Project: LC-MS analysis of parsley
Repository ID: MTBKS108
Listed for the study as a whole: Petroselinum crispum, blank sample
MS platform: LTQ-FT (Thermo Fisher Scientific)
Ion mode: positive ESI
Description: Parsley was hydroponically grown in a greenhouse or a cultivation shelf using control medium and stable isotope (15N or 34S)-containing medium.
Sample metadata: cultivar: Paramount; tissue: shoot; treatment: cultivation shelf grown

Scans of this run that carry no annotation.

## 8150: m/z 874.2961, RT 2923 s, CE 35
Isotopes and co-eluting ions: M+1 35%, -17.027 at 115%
strong (>30%): 439.312 572.275 708.939 857.661

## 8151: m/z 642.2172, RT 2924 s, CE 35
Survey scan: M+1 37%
strong (>30%): 434.218 598.311
medium (5-30%): 252.210 416.238 478.292
weak (<5%): 204.115 234.218 460.285 496.323

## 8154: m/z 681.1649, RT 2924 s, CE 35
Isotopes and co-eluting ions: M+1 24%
strong (>30%): 301.124 549.180
medium (5-30%): 286.060 302.129 550.195 595.122
weak (<5%): 258.098 463.126 505.115

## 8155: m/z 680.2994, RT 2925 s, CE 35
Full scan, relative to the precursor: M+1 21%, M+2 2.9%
strong (>30%): 647.331
medium (5-30%): 401.234 464.270 490.290 508.071 522.251 523.301 629.265 643.281 648.387
weak (<5%): 465.418 491.346 603.331 611.377 630.297 661.343

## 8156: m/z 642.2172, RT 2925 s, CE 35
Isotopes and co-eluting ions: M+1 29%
strong (>30%): 434.250 598.240
medium (5-30%): 252.173 416.203 478.230
weak (<5%): 204.132 234.107 398.242

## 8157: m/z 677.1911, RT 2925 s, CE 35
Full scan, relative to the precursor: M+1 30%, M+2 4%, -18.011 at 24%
strong (>30%): 515.438 623.990 658.552 659.362
medium (5-30%): 204.124 245.067 273.229 331.167 333.268 395.215 419.772 523.411 530.233 539.405 633.252 641.502 648.507

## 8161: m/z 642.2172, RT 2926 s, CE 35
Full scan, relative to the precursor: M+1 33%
strong (>30%): 434.187 598.304
medium (5-30%): 252.135 416.264 478.288
weak (<5%): 204.134 234.153 270.243 398.363

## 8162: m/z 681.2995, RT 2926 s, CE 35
strong (>30%): 301.076 549.152
medium (5-30%): 286.100 463.115 595.177 648.404
weak (<5%): 258.012 505.185 647.781

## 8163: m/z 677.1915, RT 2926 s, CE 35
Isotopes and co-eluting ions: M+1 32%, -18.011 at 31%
strong (>30%): 651.100 658.284
medium (5-30%): 287.348 291.089 299.274 429.474 450.138 492.502 494.342 495.605 514.370 522.394 545.419 568.354 573.546 583.630 627.579 633.682 644.421 649.216 659.413 662.937

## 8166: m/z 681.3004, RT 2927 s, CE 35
strong (>30%): 301.116 549.248
medium (5-30%): 286.149 463.194 595.249 648.317
weak (<5%): 433.191 505.116 523.228

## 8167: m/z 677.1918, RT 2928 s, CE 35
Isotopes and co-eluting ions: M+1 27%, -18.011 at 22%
strong (>30%): 329.084 558.214 645.481 649.215 659.374
medium (5-30%): 243.175 273.329 340.095 480.042 497.535 512.543 516.541 522.415 528.982 578.089 658.407 662.320

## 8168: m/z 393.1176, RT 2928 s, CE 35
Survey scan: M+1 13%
strong (>30%): 289.147
medium (5-30%): 271.093 307.228 375.117
weak (<5%): 217.049 243.131 245.122 247.168

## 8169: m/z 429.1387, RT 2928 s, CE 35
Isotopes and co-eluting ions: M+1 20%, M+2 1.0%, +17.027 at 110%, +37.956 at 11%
strong (>30%): 401.331 402.243 411.234 412.350
medium (5-30%): 142.139 189.136 228.766 252.149 264.238 267.155 284.714 306.066 310.013 329.228 348.268 357.264 370.328 373.801 380.120 384.392 392.983 398.393 399.203 400.106 403.057 403.789 413.163 416.282

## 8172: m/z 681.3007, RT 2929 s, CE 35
strong (>30%): 301.068 549.132
medium (5-30%): 286.155 595.220 648.299
weak (<5%): 258.082 463.062 505.305 523.237 649.320

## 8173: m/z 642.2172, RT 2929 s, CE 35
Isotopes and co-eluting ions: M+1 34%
strong (>30%): 434.246 598.238 599.337
medium (5-30%): 252.088 416.168 435.237 478.236
weak (<5%): 204.162 234.091 460.388 479.205

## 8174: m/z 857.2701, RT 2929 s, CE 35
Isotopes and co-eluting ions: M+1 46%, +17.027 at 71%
strong (>30%): 277.805 553.346 695.651 696.649

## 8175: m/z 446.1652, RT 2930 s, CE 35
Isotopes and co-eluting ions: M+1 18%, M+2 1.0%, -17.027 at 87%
strong (>30%): 181.057 205.050 247.072 289.133 392.981
medium (5-30%): 153.098 182.062 189.010 206.054 222.969 230.969 248.092 265.961 271.207 290.213 375.030 394.126 411.052 428.988
weak (<5%): 144.991 149.039 173.082 193.132 249.045 272.166 306.968 376.125 428.284

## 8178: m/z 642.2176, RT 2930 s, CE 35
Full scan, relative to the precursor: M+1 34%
strong (>30%): 434.244 598.246 599.315
medium (5-30%): 252.092 416.157 435.339 478.224
weak (<5%): 204.148 234.105 460.298 479.359

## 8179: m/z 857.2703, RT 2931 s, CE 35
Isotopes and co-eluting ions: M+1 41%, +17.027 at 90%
strong (>30%): 520.342 694.385 709.382 722.200 771.181 780.104 786.552 813.323 814.831 840.593
medium (5-30%): 321.195 505.447 551.368 591.377 611.413 628.310 655.012 681.468 690.816

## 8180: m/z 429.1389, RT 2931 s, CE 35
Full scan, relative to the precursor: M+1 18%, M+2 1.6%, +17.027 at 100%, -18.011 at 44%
strong (>30%): 385.171 402.281 411.271 412.287
medium (5-30%): 264.259 266.222 276.249 279.305 287.345 291.041 307.296 308.239 330.011 337.387 341.322 358.287 363.387 369.269 370.268 371.176 374.197 386.401 387.357 393.728 398.441 400.821 414.366 415.371

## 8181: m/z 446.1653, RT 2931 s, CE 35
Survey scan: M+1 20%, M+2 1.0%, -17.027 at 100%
strong (>30%): 181.059 205.102 247.099 248.118 289.096 393.112
medium (5-30%): 153.090 182.119 188.917 206.050 223.018 231.028 266.049 271.095 290.195 375.069 376.093 394.158 411.071 429.051 430.055
weak (<5%): 145.018 149.064 249.095 272.112 307.077 392.374 428.355

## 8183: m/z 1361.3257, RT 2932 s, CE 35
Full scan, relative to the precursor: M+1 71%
strong (>30%): 786.104 1089.971

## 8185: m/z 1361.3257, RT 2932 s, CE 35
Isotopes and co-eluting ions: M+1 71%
strong (>30%): 1069.777

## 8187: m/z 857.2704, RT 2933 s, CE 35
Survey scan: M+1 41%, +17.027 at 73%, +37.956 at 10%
strong (>30%): 490.279 529.186 648.504 654.145 655.551 675.234 840.778

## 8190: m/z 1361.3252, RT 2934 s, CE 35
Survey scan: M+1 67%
strong (>30%): 670.387 681.494
medium (5-30%): 1051.267

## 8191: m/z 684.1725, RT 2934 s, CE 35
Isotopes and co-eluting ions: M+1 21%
strong (>30%): 301.074 302.089 303.114 551.164
medium (5-30%): 286.035 287.123 288.177 304.258 465.158 549.129 550.138 552.272 597.114 651.398
weak (<5%): 258.079 259.146 435.269 464.278 466.229 506.244 507.212 508.074 526.092 533.082 596.444 598.200 639.148 665.211

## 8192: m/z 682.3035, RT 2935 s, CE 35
strong (>30%): 301.135 302.126 550.189
medium (5-30%): 286.078 287.183 464.203 549.176 596.112 649.380 650.447
weak (<5%): 258.146 259.176 434.336 463.146 506.253 523.194 524.305 532.169 648.618

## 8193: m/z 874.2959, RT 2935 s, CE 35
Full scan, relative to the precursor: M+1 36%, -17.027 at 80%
strong (>30%): 458.296 609.030 624.386 632.167 692.881 712.491 795.664 813.759 816.715 830.953 857.446
medium (5-30%): 411.028 531.607 561.178 596.408 626.650 643.002 713.135 739.480 750.765 774.610 812.063

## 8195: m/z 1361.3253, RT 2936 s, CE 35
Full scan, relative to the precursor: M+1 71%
strong (>30%): 689.181 835.572 1016.111

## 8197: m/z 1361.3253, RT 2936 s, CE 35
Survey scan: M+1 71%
strong (>30%): 1213.680 1225.058 1229.006 1308.782 1313.972 1318.193 1344.338
medium (5-30%): 549.255 682.229 1187.565
